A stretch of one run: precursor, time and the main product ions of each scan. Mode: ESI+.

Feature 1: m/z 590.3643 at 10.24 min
s (> 50 %): 533.2526 | m (10–50 %): 534.2584, 505.2258

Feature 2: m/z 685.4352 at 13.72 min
s (> 50 %): 685.4348

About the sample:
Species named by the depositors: Homo sapiens
Mass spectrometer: maXis
Study: Mattress Dust
